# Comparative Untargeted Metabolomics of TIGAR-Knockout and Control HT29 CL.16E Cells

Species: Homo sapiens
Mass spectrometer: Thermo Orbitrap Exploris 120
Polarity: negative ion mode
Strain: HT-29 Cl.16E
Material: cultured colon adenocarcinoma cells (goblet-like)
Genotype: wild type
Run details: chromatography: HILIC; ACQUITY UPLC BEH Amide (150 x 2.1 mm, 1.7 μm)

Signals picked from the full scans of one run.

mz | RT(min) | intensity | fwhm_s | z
124.972 | 2.71 | 1.8e6 | 16 | -
874.673 | 2.71 | 7.1e5 | 31 | -
942.514 | 2.71 | 4.9e5 | 6 | -
876.004 | 2.71 | 4.4e5 | 4 | -
945.344 | 2.71 | 4.4e5 | 12 | -
140.986 | 2.72 | 2.9e6 | 17 | -
149.024 | 2.72 | 2.5e6 | 18 | -
214.030 | 2.72 | 1.1e6 | 32 | -
176.056 | 2.72 | 8.5e5 | 31 | -
839.006 | 2.73 | 9.2e5 | 26 | -
714.508 | 2.73 | 8.5e5 | 6 | 1
767.335 | 2.73 | 5.1e5 | 15 | -
79.957 | 2.74 | 1.5e6 | 17 | -
836.009 | 2.74 | 1.4e6 | 39 | 1
980.013 | 2.74 | 9.9e5 | 23 | -
693.336 | 2.74 | 7.5e5 | 23 | -
946.010 | 2.75 | 9.4e5 | 32 | -
979.348 | 2.76 | 8.5e5 | 16 | -
1017.346 | 2.76 | 4.8e5 | 4 | -
689.996 | 2.77 | 3.3e6 | 3 | 1
687.999 | 2.77 | 2.7e6 | 3 | 1
695.998 | 2.77 | 8.5e5 | 30 | -
872.010 | 2.77 | 7.3e5 | 21 | -
943.014 | 2.77 | 7.2e5 | 13 | -
783.006 | 2.77 | 6.6e5 | 20 | -
919.508 | 2.77 | 4.6e5 | 2 | -
946.509 | 2.77 | 6.0e5 | 12 | -
692.670 | 2.77 | 4.3e5 | 21 | 3
112.988 | 2.78 | 9.7e5 | 20 | -
72.943 | 2.78 | 8.9e5 | 67 | -
273.128 | 2.79 | 8.6e5 | 29 | -
981.345 | 2.80 | 8.2e5 | 31 | -
840.003 | 2.80 | 9.6e5 | 31 | 1
978.682 | 2.80 | 7.8e5 | 34 | -
498.324 | 2.80 | 4.4e5 | 8 | -
836.675 | 2.81 | 1.1e6 | 27 | -
766.669 | 2.81 | 5.0e5 | 24 | -
982.011 | 2.81 | 6.6e5 | 33 | 1
144.970 | 2.81 | 4.7e5 | 60 | -
88.004 | 2.81 | 4.3e5 | 11 | -
943.513 | 2.82 | 7.8e5 | 9 | -
783.671 | 2.82 | 5.6e5 | 6 | -
784.337 | 2.82 | 4.8e5 | 19 | -
696.664 | 2.83 | 7.4e5 | 19 | -
944.012 | 2.84 | 1.0e6 | 38 | -
242.176 | 2.84 | 1.0e6 | 6 | -
866.547 | 2.86 | 5.5e5 | 4 | 1
305.097 | 2.87 | 7.7e5 | 4 | -
872.676 | 2.87 | 7.5e5 | 28 | -
826.553 | 2.89 | 7.0e5 | 4 | 1
868.564 | 2.90 | 4.4e5 | 4 | 1
840.532 | 2.90 | 1.3e6 | 3 | 1
842.549 | 2.93 | 7.0e5 | 5 | 1
817.536 | 2.93 | 4.5e5 | 4 | -
814.516 | 2.93 | 8.4e5 | 3 | 1
806.584 | 2.94 | 4.6e5 | 4 | 1
818.548 | 2.95 | 2.2e6 | 3 | 1
750.521 | 2.95 | 7.6e5 | 4 | 1
778.552 | 2.96 | 1.1e6 | 5 | 1
816.533 | 2.96 | 8.4e5 | 5 | -
232.925 | 2.96 | 5.8e5 | 1 | -
806.547 | 2.97 | 1.0e6 | 4 | 1
780.569 | 2.97 | 1.2e6 | 5 | 1
88.060 | 2.97 | 6.8e5 | 2 | -
100.004 | 2.99 | 1.4e6 | 15 | -
200.050 | 2.99 | 6.5e5 | 31 | -
228.028 | 2.99 | 1.2e6 | 9 | -
790.516 | 2.99 | 1.1e6 | 4 | 1
183.007 | 2.99 | 1.0e6 | 11 | -
342.078 | 2.99 | 5.8e5 | 107 | -
752.537 | 3.00 | 2.1e6 | 5 | 1
780.532 | 3.00 | 1.2e6 | 4 | 1
778.516 | 3.00 | 8.1e5 | 4 | 1
85.169 | 3.00 | 6.3e5 | 1 | -
230.025 | 3.00 | 5.7e5 | 9 | -
246.073 | 3.01 | 4.9e6 | 5 | -
156.041 | 3.01 | 6.1e5 | 5 | -
212.068 | 3.01 | 5.1e5 | 16 | -
101.036 | 3.01 | 1.1e6 | 6 | -
167.837 | 3.01 | 8.9e5 | 2 | -
166.018 | 3.01 | 7.3e5 | 12 | -
764.500 | 3.02 | 5.2e6 | 3 | 1
129.031 | 3.02 | 4.7e6 | 5 | 1
85.169 | 3.02 | 8.2e5 | 2 | -
119.035 | 3.02 | 7.7e5 | 12 | -
201.052 | 3.02 | 5.6e5 | 5 | -
173.057 | 3.02 | 5.5e5 | 5 | -
247.077 | 3.02 | 5.2e5 | 5 | -
824.475 | 3.02 | 4.4e5 | 3 | 1
752.501 | 3.03 | 9.3e5 | 3 | 1
738.485 | 3.04 | 4.4e6 | 3 | 1
874.007 | 3.04 | 4.5e5 | 24 | -
288.047 | 3.05 | 3.0e6 | 4 | -
167.837 | 3.05 | 6.8e5 | 2 | -
324.024 | 3.05 | 4.6e5 | 4 | -
215.014 | 3.05 | 2.4e6 | 12 | 1
177.040 | 3.05 | 1.1e6 | 12 | -
225.052 | 3.05 | 7.2e5 | 6 | -
740.500 | 3.06 | 1.7e6 | 4 | 1
129.019 | 3.08 | 5.2e5 | 14 | -
409.074 | 3.08 | 1.7e6 | 3 | 1
445.051 | 3.08 | 9.7e5 | 3 | 1
214.021 | 3.08 | 5.3e5 | 11 | -
712.469 | 3.09 | 8.5e5 | 3 | 1
553.307 | 3.09 | 7.2e5 | 4 | 1
226.028 | 3.11 | 5.1e6 | 4 | 1
167.837 | 3.11 | 6.0e5 | 3 | -
981.345 | 3.11 | 4.4e5 | 13 | -
556.306 | 3.11 | 1.1e6 | 4 | 1
412.074 | 3.11 | 7.0e5 | 3 | 1
329.191 | 3.12 | 7.7e5 | 2 | 1
232.925 | 3.13 | 8.2e5 | 24 | -
208.935 | 3.13 | 5.5e5 | 20 | -
87.009 | 3.15 | 1.5e6 | 4 | -
288.030 | 3.16 | 7.4e5 | 2 | -
115.010 | 3.16 | 6.0e5 | 2 | -
240.043 | 3.17 | 1.2e6 | 2 | -
180.078 | 3.17 | 1.2e6 | 2 | -
323.040 | 3.17 | 8.3e5 | 2 | -
945.011 | 3.17 | 4.9e5 | 13 | -
287.063 | 3.17 | 4.2e6 | 2 | 1
837.008 | 3.17 | 5.5e5 | 11 | -
167.837 | 3.17 | 4.6e5 | 3 | -
307.112 | 3.18 | 6.9e5 | 2 | 1
80.965 | 3.19 | 9.8e5 | 5 | -
464.314 | 3.19 | 6.0e5 | 6 | 1
79.957 | 3.19 | 4.9e5 | 6 | -
710.417 | 3.20 | 6.4e5 | 3 | 1
236.093 | 3.20 | 6.1e5 | 2 | -
552.273 | 3.21 | 4.7e6 | 2 | 1
554.289 | 3.21 | 1.7e6 | 2 | 1
584.313 | 3.22 | 2.5e6 | 4 | 1
530.289 | 3.22 | 7.0e5 | 3 | 1
684.401 | 3.22 | 1.4e6 | 2 | 1
506.289 | 3.23 | 4.6e6 | 2 | 1
384.971 | 3.24 | 2.8e6 | 30 | 1
504.273 | 3.25 | 1.0e6 | 2 | 1
558.297 | 3.25 | 9.2e5 | 4 | 1
909.550 | 3.25 | 7.7e5 | 2 | 1
115.010 | 3.25 | 6.2e5 | 2 | -
287.046 | 3.25 | 4.6e5 | 2 | -
168.989 | 3.25 | 1.9e6 | 32 | 1
885.550 | 3.26 | 1.4e6 | 2 | 1
911.565 | 3.26 | 5.0e5 | 2 | 1
202.108 | 3.26 | 6.2e5 | 2 | -
883.534 | 3.26 | 9.2e5 | 2 | 1
881.519 | 3.26 | 7.8e5 | 2 | 1
857.519 | 3.27 | 6.0e5 | 2 | 1
887.565 | 3.27 | 5.7e5 | 2 | 1
556.281 | 3.27 | 2.4e6 | 3 | 1
478.257 | 3.28 | 3.1e6 | 2 | 1
436.283 | 3.28 | 2.1e6 | 6 | 1
861.550 | 3.28 | 1.2e6 | 2 | 1
863.566 | 3.28 | 1.7e6 | 2 | 1
835.534 | 3.29 | 3.1e6 | 2 | 1
833.519 | 3.29 | 1.1e6 | 2 | 1
167.837 | 3.29 | 4.8e5 | 2 | -
584.313 | 3.30 | 3.2e6 | 2 | 1
225.052 | 3.31 | 2.2e6 | 2 | 1
807.503 | 3.31 | 1.5e6 | 2 | 1
786.529 | 3.31 | 1.0e6 | 3 | 1
788.545 | 3.31 | 9.8e5 | 3 | 1
298.050 | 3.31 | 8.4e5 | 2 | -
167.837 | 3.31 | 5.3e5 | 3 | -
284.035 | 3.31 | 3.6e6 | 2 | 1
758.498 | 3.31 | 7.2e5 | 3 | 1
530.265 | 3.31 | 6.2e5 | 3 | 1
760.514 | 3.31 | 1.6e6 | 3 | 1
320.011 | 3.31 | 7.4e5 | 2 | -
558.297 | 3.32 | 1.2e6 | 2 | 1
732.482 | 3.32 | 4.7e5 | 3 | 1
556.281 | 3.34 | 2.7e6 | 2 | 1
222.052 | 3.34 | 5.6e5 | 2 | -
192.067 | 3.35 | 8.8e5 | 2 | 1
74.025 | 3.35 | 5.1e5 | 3 | -
283.051 | 3.36 | 1.8e6 | 2 | 1
224.068 | 3.36 | 2.4e6 | 2 | 1
450.262 | 3.36 | 5.9e5 | 4 | 1
180.078 | 3.36 | 4.9e5 | 2 | -
98.025 | 3.36 | 4.1e6 | 2 | 1
737.537 | 3.37 | 2.2e6 | 3 | 1
735.521 | 3.37 | 8.7e5 | 2 | 1
480.309 | 3.37 | 4.9e5 | 5 | 1
354.203 | 3.37 | 4.9e5 | 2 | 1
285.126 | 3.38 | 4.0e6 | 2 | 1
290.063 | 3.39 | 5.7e5 | 9 | -
464.314 | 3.39 | 1.7e6 | 2 | 1
687.999 | 3.40 | 6.8e5 | 2 | 1
462.299 | 3.40 | 9.3e5 | 2 | 1
689.996 | 3.40 | 9.2e5 | 2 | 1
178.051 | 3.40 | 4.5e5 | 2 | -
524.278 | 3.41 | 1.5e6 | 2 | 1
526.294 | 3.41 | 5.8e5 | 2 | 1
98.025 | 3.41 | 4.5e6 | 1 | -
500.278 | 3.41 | 2.4e6 | 2 | 1
436.283 | 3.42 | 4.5e6 | 2 | 1
485.092 | 3.43 | 4.7e6 | 2 | 1
498.262 | 3.43 | 1.8e6 | 4 | 1
486.076 | 3.43 | 1.3e6 | 2 | 1
514.307 | 3.44 | 5.6e5 | 3 | 1
476.278 | 3.44 | 5.4e5 | 3 | 1
480.309 | 3.45 | 1.1e6 | 2 | 1
190.054 | 3.45 | 8.5e5 | 2 | -
305.038 | 3.45 | 1.0e6 | 2 | -
176.039 | 3.45 | 6.6e5 | 2 | -
478.294 | 3.45 | 2.6e6 | 4 | 1
272.071 | 3.46 | 5.7e5 | 2 | -
273.128 | 3.46 | 4.4e6 | 2 | 1
452.278 | 3.46 | 1.2e6 | 2 | 1
208.065 | 3.47 | 2.8e6 | 2 | 1
450.262 | 3.47 | 1.5e6 | 3 | 1
160.007 | 3.47 | 1.2e6 | 3 | -
557.321 | 3.47 | 9.5e5 | 5 | -
275.104 | 3.48 | 2.7e6 | 2 | -
248.035 | 3.48 | 1.5e6 | 2 | -
125.036 | 3.49 | 4.9e6 | 1 | -
556.317 | 3.49 | 3.4e6 | 5 | -
195.033 | 3.49 | 3.3e6 | 2 | -
558.333 | 3.49 | 2.0e6 | 3 | 1
489.076 | 3.49 | 1.5e6 | 1 | -
187.061 | 3.49 | 1.5e6 | 2 | -
117.019 | 3.49 | 1.4e6 | 9 | -
112.986 | 3.49 | 1.2e6 | 20 | -
127.051 | 3.49 | 8.0e5 | 2 | -
595.289 | 3.49 | 6.3e5 | 2 | -
457.097 | 3.49 | 4.4e6 | 1 | 1
149.036 | 3.49 | 4.3e6 | 2 | -
242.103 | 3.49 | 3.9e6 | 2 | 1
342.016 | 3.49 | 3.7e6 | 1 | -
190.037 | 3.49 | 3.6e6 | 2 | -
254.024 | 3.49 | 3.4e6 | 1 | -
101.024 | 3.49 | 3.4e6 | 1 | -
105.997 | 3.49 | 3.2e6 | 1 | -
183.077 | 3.49 | 2.9e6 | 2 | -
312.157 | 3.49 | 2.2e6 | 1 | -
229.083 | 3.49 | 1.8e6 | 1 | -
194.046 | 3.49 | 1.7e6 | 1 | -
167.046 | 3.49 | 1.6e6 | 1 | -
181.062 | 3.49 | 1.6e6 | 2 | -
153.067 | 3.49 | 1.6e6 | 2 | -
296.089 | 3.49 | 1.6e6 | 2 | -
531.097 | 3.49 | 1.6e6 | 1 | -
366.053 | 3.49 | 1.5e6 | 1 | -
344.013 | 3.49 | 1.5e6 | 1 | -
751.434 | 3.49 | 1.5e6 | 2 | 1
114.020 | 3.49 | 1.4e6 | 2 | -
251.034 | 3.49 | 1.4e6 | 2 | -
137.036 | 3.49 | 1.4e6 | 1 | -
483.076 | 3.49 | 1.4e6 | 1 | -
558.314 | 3.49 | 1.3e6 | 5 | 1
166.062 | 3.49 | 1.3e6 | 1 | -
137.072 | 3.49 | 1.3e6 | 2 | -
292.017 | 3.49 | 1.2e6 | 1 | -
290.045 | 3.49 | 1.2e6 | 2 | -
215.104 | 3.49 | 1.2e6 | 1 | -
338.996 | 3.49 | 1.2e6 | 2 | -
446.080 | 3.49 | 1.2e6 | 1 | -
155.083 | 3.49 | 1.2e6 | 2 | -
310.027 | 3.49 | 1.1e6 | 1 | -
333.076 | 3.49 | 1.1e6 | 2 | -
222.052 | 3.49 | 1.1e6 | 2 | -
139.051 | 3.49 | 1.0e6 | 2 | -
143.046 | 3.49 | 1.0e6 | 2 | -
206.057 | 3.49 | 1.0e6 | 2 | -
621.305 | 3.49 | 9.8e5 | 2 | 1
186.077 | 3.49 | 9.7e5 | 2 | -
331.061 | 3.49 | 9.5e5 | 1 | -
232.119 | 3.49 | 9.4e5 | 1 | -
229.002 | 3.49 | 9.1e5 | 2 | -
189.034 | 3.49 | 9.0e5 | 1 | -
171.041 | 3.49 | 9.0e5 | 1 | -
178.051 | 3.49 | 8.6e5 | 2 | -
150.056 | 3.49 | 8.4e5 | 1 | -
400.197 | 3.49 | 7.8e5 | 2 | -
162.839 | 3.49 | 7.7e5 | 1 | -
231.135 | 3.49 | 7.5e5 | 2 | -
167.837 | 3.49 | 7.5e5 | 2 | -
293.027 | 3.49 | 7.0e5 | 1 | -
126.056 | 3.49 | 6.9e5 | 2 | -
619.289 | 3.49 | 6.8e5 | 2 | -
700.396 | 3.49 | 6.6e5 | 2 | -
230.024 | 3.49 | 6.3e5 | 1 | -
121.992 | 3.49 | 6.1e5 | 1 | -
247.040 | 3.49 | 6.0e5 | 2 | -
214.072 | 3.49 | 5.9e5 | 1 | -
486.076 | 3.49 | 5.9e5 | 2 | -
156.030 | 3.49 | 5.7e5 | 2 | -
158.046 | 3.49 | 5.7e5 | 2 | -
340.007 | 3.49 | 5.6e5 | 1 | -
198.114 | 3.49 | 5.3e5 | 2 | -
96.045 | 3.49 | 5.2e5 | 1 | -
749.417 | 3.49 | 4.6e5 | 2 | -
173.045 | 3.49 | 4.5e5 | 2 | -
269.070 | 3.49 | 4.5e5 | 1 | -
524.299 | 3.49 | 4.9e6 | 2 | 1
522.284 | 3.49 | 4.8e6 | 2 | 1
113.036 | 3.49 | 4.8e6 | 2 | -
80.965 | 3.49 | 4.6e6 | 1 | -
258.073 | 3.49 | 4.6e6 | 2 | 1
485.092 | 3.49 | 4.5e6 | 2 | 1
99.009 | 3.49 | 4.1e6 | 2 | -
100.004 | 3.49 | 3.7e6 | 2 | -
482.092 | 3.49 | 3.7e6 | 2 | -
227.104 | 3.49 | 3.7e6 | 2 | -
128.035 | 3.49 | 3.6e6 | 14 | -
341.032 | 3.49 | 3.6e6 | 1 | -
241.047 | 3.49 | 3.5e6 | 2 | -
195.041 | 3.49 | 3.5e6 | 1 | -
460.096 | 3.49 | 3.4e6 | 2 | 1
191.020 | 3.49 | 3.4e6 | 1 | -
161.009 | 3.49 | 3.3e6 | 2 | -
287.046 | 3.49 | 3.0e6 | 1 | -
132.868 | 3.49 | 2.7e6 | 1 | -
160.062 | 3.49 | 2.6e6 | 2 | -
111.020 | 3.49 | 2.6e6 | 2 | -
309.043 | 3.49 | 2.6e6 | 1 | -
571.289 | 3.49 | 2.4e6 | 2 | 1
146.046 | 3.49 | 2.4e6 | 2 | -
240.063 | 3.49 | 2.3e6 | 1 | -
569.273 | 3.49 | 2.1e6 | 2 | 1
87.009 | 3.49 | 2.1e6 | 2 | -
323.019 | 3.49 | 2.1e6 | 2 | -
239.034 | 3.49 | 2.0e6 | 1 | -
155.028 | 3.49 | 2.0e6 | 1 | -
190.072 | 3.49 | 2.0e6 | 2 | -
74.025 | 3.49 | 1.9e6 | 2 | -
261.019 | 3.49 | 1.9e6 | 1 | -
294.032 | 3.49 | 1.9e6 | 1 | -
185.057 | 3.49 | 1.9e6 | 2 | -
229.135 | 3.49 | 1.9e6 | 2 | -
322.027 | 3.49 | 1.6e6 | 2 | -
343.029 | 3.49 | 1.6e6 | 1 | -
85.029 | 3.49 | 1.5e6 | 4 | -
116.035 | 3.49 | 1.5e6 | 2 | -
144.030 | 3.49 | 1.5e6 | 2 | -
186.046 | 3.49 | 1.5e6 | 1 | -
169.025 | 3.49 | 1.4e6 | 1 | -
85.041 | 3.49 | 1.4e6 | 2 | -
298.141 | 3.49 | 1.3e6 | 1 | -
685.201 | 3.49 | 1.3e6 | 2 | -
458.081 | 3.49 | 1.3e6 | 1 | -
110.036 | 3.49 | 1.2e6 | 2 | -
134.865 | 3.49 | 1.2e6 | 2 | -
151.051 | 3.49 | 1.2e6 | 2 | -
533.066 | 3.49 | 1.2e6 | 1 | -
328.025 | 3.49 | 1.2e6 | 2 | -
372.156 | 3.49 | 1.1e6 | 2 | -
155.046 | 3.49 | 1.1e6 | 2 | -
97.041 | 3.49 | 1.1e6 | 2 | -
152.002 | 3.49 | 1.1e6 | 2 | -
168.030 | 3.49 | 1.1e6 | 1 | -
197.057 | 3.49 | 1.1e6 | 2 | -
169.834 | 3.49 | 1.1e6 | 2 | -
124.040 | 3.49 | 1.1e6 | 2 | -
137.987 | 3.49 | 1.1e6 | 2 | -
240.099 | 3.49 | 1.0e6 | 2 | -
141.067 | 3.49 | 1.0e6 | 2 | -
516.082 | 3.49 | 1.0e6 | 1 | -
123.056 | 3.49 | 1.0e6 | 1 | -
132.013 | 3.49 | 1.0e6 | 2 | -
270.073 | 3.49 | 9.8e5 | 2 | -
170.046 | 3.49 | 9.6e5 | 2 | -
319.035 | 3.49 | 9.2e5 | 1 | -
209.024 | 3.49 | 8.8e5 | 1 | -
496.268 | 3.49 | 8.8e5 | 2 | -
216.981 | 3.49 | 8.8e5 | 2 | -
777.449 | 3.49 | 8.6e5 | 2 | -
324.024 | 3.49 | 8.5e5 | 1 | -
213.077 | 3.49 | 8.4e5 | 2 | -
136.863 | 3.49 | 8.3e5 | 2 | -
130.015 | 3.49 | 8.2e5 | 2 | -
368.050 | 3.49 | 8.2e5 | 1 | -
158.028 | 3.49 | 7.7e5 | 1 | -
177.991 | 3.49 | 7.5e5 | 2 | -
160.842 | 3.49 | 7.1e5 | 1 | -
178.062 | 3.49 | 6.9e5 | 1 | -
283.051 | 3.49 | 6.8e5 | 2 | -
303.066 | 3.49 | 6.8e5 | 1 | -
114.056 | 3.49 | 6.7e5 | 3 | -
294.040 | 3.49 | 6.7e5 | 2 | -
148.040 | 3.49 | 6.5e5 | 2 | -
199.072 | 3.49 | 6.5e5 | 1 | -
300.066 | 3.49 | 6.4e5 | 1 | -
192.008 | 3.49 | 6.3e5 | 2 | -
300.157 | 3.49 | 6.2e5 | 1 | -
262.050 | 3.49 | 5.8e5 | 2 | -
278.115 | 3.49 | 5.7e5 | 2 | -
145.062 | 3.49 | 5.6e5 | 8 | -
152.035 | 3.49 | 5.5e5 | 4 | -
147.030 | 3.49 | 5.4e5 | 3 | -
326.996 | 3.49 | 5.4e5 | 1 | -
207.044 | 3.49 | 5.3e5 | 1 | -
287.144 | 3.49 | 5.3e5 | 1 | -
557.309 | 3.49 | 5.2e5 | 1 | -
194.057 | 3.49 | 4.9e5 | 1 | -
321.065 | 3.49 | 4.8e5 | 2 | -
240.028 | 3.49 | 4.8e5 | 2 | -
139.985 | 3.49 | 4.7e5 | 2 | -
354.965 | 3.49 | 4.5e5 | 1 | -
329.093 | 3.50 | 4.9e6 | 2 | 1
